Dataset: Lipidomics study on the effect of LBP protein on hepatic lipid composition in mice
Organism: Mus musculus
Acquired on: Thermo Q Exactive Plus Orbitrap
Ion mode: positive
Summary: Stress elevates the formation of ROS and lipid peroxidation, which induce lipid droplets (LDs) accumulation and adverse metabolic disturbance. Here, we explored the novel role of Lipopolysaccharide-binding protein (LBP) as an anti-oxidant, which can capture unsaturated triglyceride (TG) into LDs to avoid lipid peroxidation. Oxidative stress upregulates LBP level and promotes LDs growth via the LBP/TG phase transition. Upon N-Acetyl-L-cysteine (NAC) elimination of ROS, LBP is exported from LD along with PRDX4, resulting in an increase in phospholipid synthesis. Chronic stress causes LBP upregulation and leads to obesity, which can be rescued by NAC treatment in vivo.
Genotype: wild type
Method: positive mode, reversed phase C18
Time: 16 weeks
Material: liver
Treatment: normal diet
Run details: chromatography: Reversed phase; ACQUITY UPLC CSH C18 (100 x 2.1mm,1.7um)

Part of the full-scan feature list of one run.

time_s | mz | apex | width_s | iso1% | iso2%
56 | 384.1524 | 9.4e5 | 4 | - | -
56 | 204.0874 | 9.3e5 | 9 | - | -
56 | 274.0859 | 6.7e5 | 5 | - | -
56 | 262.0918 | 6.6e5 | 5 | - | -
56 | 304.1014 | 6.3e5 | 8 | - | -
56 | 370.2094 | 6.2e5 | 5 | - | -
56 | 382.1481 | 6.1e5 | 4 | - | -
56 | 262.1291 | 5.8e5 | 5 | - | -
56 | 487.1672 | 5.3e5 | 5 | - | -
56 | 252.1094 | 4.9e5 | 4 | - | -
56 | 622.2109 | 4.6e5 | 6 | - | -
56 | 294.1556 | 4.6e5 | 8 | - | -
56 | 260.1613 | 4.6e5 | 4 | - | -
56 | 544.0517 | 4.4e5 | 8 | - | -
56 | 280.1399 | 4.3e5 | 4 | - | -
56 | 468.1398 | 7.1e5 | 6 | - | -
56 | 298.0978 | 7.0e5 | 4 | - | -
56 | 284.1007 | 6.6e5 | 6 | - | -
56 | 640.4052 | 6.4e5 | 9 | - | -
56 | 285.0838 | 6.2e5 | 14 | - | -
56 | 305.1216 | 6.2e5 | 4 | - | -
56 | 332.1461 | 6.1e5 | 5 | - | -
56 | 350.0858 | 6.0e5 | 10 | - | -
56 | 235.0797 | 5.9e5 | 5 | - | -
56 | 422.1074 | 5.8e5 | 8 | - | -
56 | 321.0953 | 5.7e5 | 3 | - | -
56 | 331.1118 | 4.9e5 | 5 | - | -
56 | 223.1184 | 4.9e5 | 9 | - | -
56 | 586.0362 | 4.7e5 | 5 | - | -
56 | 245.0764 | 4.1e5 | 5 | - | -
56 | 213.1241 | 4.1e5 | 4 | - | -
57 | 282.1201 | 1.1e6 | 6 | - | -
57 | 278.0661 | 9.9e5 | 8 | - | -
57 | 423.0654 | 9.7e5 | 8 | - | -
57 | 536.2670 | 8.9e5 | 8 | - | -
57 | 274.0907 | 8.7e5 | 6 | - | -
57 | 291.0514 | 8.1e5 | 6 | - | -
57 | 497.3061 | 7.7e5 | 6 | - | -
57 | 474.2198 | 7.3e5 | 6 | - | -
57 | 515.3166 | 7.0e5 | 9 | 41 | -
